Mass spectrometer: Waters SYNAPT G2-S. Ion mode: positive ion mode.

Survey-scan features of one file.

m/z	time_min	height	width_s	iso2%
711.4392	12.53	3.0e3	49	-
798.5065	12.53	2.8e3	46	-
706.4599	12.53	2.7e3	44	-
839.5386	12.53	2.4e3	71	-
836.5355	12.53	2.3e3	58	-
797.5123	12.53	2.3e3	37	-
689.4288	12.53	2.0e3	37	-
738.6888	12.53	2.0e3	29	-
745.4671	12.61	3.6e3	17	-
784.4966	12.61	3.3e3	46	-
729.4700	12.61	3.0e3	29	-
751.4775	12.61	2.9e3	63	-
783.5061	12.61	2.8e3	41	-
719.4696	12.61	2.7e3	58	-
732.4556	12.61	2.6e3	20	-
788.5078	12.61	2.4e3	37	-
789.5108	12.61	2.4e3	61	-
793.5046	12.61	2.3e3	37	-
717.9518	12.61	2.1e3	24	-
755.4897	12.61	2.1e3	24	-
757.6055	12.61	1.8e3	37	-
723.4716	12.61	1.7e3	46	-
750.4900	12.67	2.8e3	78	-
674.4252	12.67	2.3e3	58	-
792.5203	12.67	2.1e3	32	-
799.5217	12.67	2.1e3	41	-
684.4357	12.67	1.7e3	44	-
767.1540	12.67	1.6e3	37	-
745.9590	12.67	1.5e3	41	-
712.4587	12.73	3.2e3	66	-
735.1413	12.73	2.5e3	29	-
762.4958	12.73	2.3e3	34	-
796.5166	12.73	1.9e3	41	-
661.4183	12.73	1.8e3	20	-
720.4560	12.81	3.1e3	20	-
727.4683	12.81	2.6e3	51	-
761.4977	12.81	2.5e3	61	-
812.5209	12.81	2.1e3	37	-
733.9724	12.81	1.7e3	29	-
785.5024	12.87	2.3e3	24	-
704.4583	12.87	2.3e3	24	-
767.4986	12.87	2.2e3	17	-
809.5178	12.87	2.1e3	32	-
766.3687	12.87	1.7e3	22	-
697.4539	12.95	2.0e3	25	-
778.9902	12.95	1.8e3	29	-
711.1273	12.95	1.7e3	42	-
705.4588	13.01	2.6e3	37	-
125.0827	13.09	1.7e3	58	-
146.9808	13.29	4.2e3	26	-
229.1410	13.29	3.1e3	104	-
799.4972	13.29	2.7e3	43	-
818.5118	13.29	2.5e3	26	-
109.9695	13.58	2.9e3	20	-
115.9796	13.58	1.4e3	20	-
111.9688	13.64	3.8e3	33	-
108.9619	13.64	3.6e3	20	-
184.8851	13.70	3.9e3	20	-
156.8898	13.70	2.8e3	20	-
291.8621	13.70	1.1e3	32	-
239.8885	13.70	9.7e2	12	-
217.1040	13.70	8.0e2	28	-
258.8605	13.70	5.2e2	36	-
133.9281	13.78	3.6e3	17	-
293.8532	13.78	8.0e2	25	-
127.9720	13.83	3.9e2	51	-
142.9664	13.91	3.2e3	41	-
217.8595	13.91	1.3e3	36	-
102.0134	13.91	9.3e2	36	-
295.8362	13.91	7.6e2	32	-
145.9300	13.91	6.2e2	28	-
173.8698	13.91	6.2e2	36	-
149.9553	13.91	5.8e2	33	-
412.7637	13.91	5.6e2	28	-
453.7843	13.91	5.3e2	41	-
136.4629	13.91	5.3e2	23	-
263.8667	13.91	5.0e2	32	-
293.8451	13.91	4.3e2	61	-
373.8136	13.91	3.2e2	33	-
186.9565	13.91	3.0e2	23	-
127.4577	13.91	2.2e2	23	-
262.8572	13.97	2.4e3	40	-
172.9773	13.97	1.6e3	45	-
135.9925	13.97	1.4e3	45	-
411.7552	13.97	1.4e3	28	-
303.8831	13.97	8.3e2	41	-
408.7881	13.97	6.9e2	23	-
138.9618	13.97	6.5e2	35	-
140.0686	13.97	6.5e2	32	-
178.9079	13.97	6.4e2	20	-
196.8860	13.97	6.4e2	41	-
151.9459	13.97	6.1e2	25	-
210.4073	13.97	5.5e2	23	-
201.8659	13.97	5.1e2	33	-
240.8934	13.97	5.1e2	40	-
216.9331	13.97	4.7e2	41	-
240.3922	13.97	4.7e2	28	-
196.4096	13.97	4.5e2	28	-
355.8011	13.97	4.0e2	23	-
347.8154	13.97	4.0e2	48	-
402.8064	13.97	3.8e2	36	-
115.9405	13.97	3.7e2	41	-
104.9587	13.97	3.7e2	33	-
173.9307	14.05	7.0e2	56	-
260.8612	14.05	6.2e2	28	-
110.9611	14.05	5.9e2	36	-
287.9159	14.05	5.4e2	28	-
189.9446	14.05	5.3e2	28	-
185.9230	14.05	4.2e2	23	-
193.9379	14.05	3.9e2	40	-
368.8235	14.05	2.8e2	28	-
190.9539	14.05	2.8e2	36	-
134.9432	14.05	2.7e2	28	-
323.8317	14.05	2.6e2	23	-
204.9478	14.05	2.6e2	28	-
257.8778	14.05	2.4e2	25	-
248.3590	14.05	2.1e2	36	-
258.8861	14.11	1.6e3	40	-
131.9508	14.11	1.5e3	45	-
218.8669	14.11	1.2e3	64	-
185.8937	14.11	6.4e2	32	-
185.9275	14.11	6.3e2	25	-
187.1266	14.11	5.0e2	48	-
161.4534	14.11	4.9e2	23	-
329.8092	14.11	3.7e2	33	-
409.7609	14.11	2.9e2	32	-
191.9316	14.17	1.6e3	45	-
237.9357	14.17	8.3e2	33	-
177.9019	14.17	7.3e2	68	-
189.9366	14.17	3.9e2	41	-
187.4055	14.17	3.9e2	40	-
180.4257	14.17	3.7e2	23	-
408.8561	14.17	3.5e2	25	-
223.8709	14.17	2.5e2	28	-
309.8615	14.17	2.2e2	28	-
192.9261	14.24	5.9e2	40	-
359.8187	14.24	4.6e2	51	-
246.8903	14.24	4.0e2	40	-
210.9263	14.24	3.2e2	36	-
168.9263	14.24	3.1e2	43	-
384.8386	14.24	3.0e2	16	-
152.0568	14.24	2.4e2	32	-
464.7189	14.24	2.4e2	35	-
197.9278	14.24	1.7e2	28	-
309.8464	14.30	6.7e2	45	-
414.7424	14.30	4.1e2	40	-
173.9603	14.30	2.6e2	45	-
361.8168	14.30	2.5e2	36	-
461.7261	14.30	2.4e2	33	-
210.9348	14.38	5.1e2	36	-
112.9792	14.38	4.0e2	53	-
263.8995	14.38	3.3e2	23	-
445.8035	14.38	3.2e2	48	-
251.9123	14.38	3.1e2	16	-
123.9505	14.38	2.6e2	33	-
335.8547	14.38	2.2e2	32	-
211.9302	14.38	2.1e2	41	-
326.8467	14.38	1.8e2	28	-
228.8885	14.44	2.5e2	21	-
123.9594	14.44	2.5e2	43	-
271.8894	14.52	6.8e2	23	-
337.8418	14.52	4.6e2	20	-
249.8841	14.52	4.6e2	40	-
400.8504	14.52	2.1e2	28	-
282.2234	14.52	2.0e2	25	-
370.8097	14.58	4.8e2	40	-
461.8124	14.63	2.7e2	31	-
174.1274	14.71	1.8e2	23	-
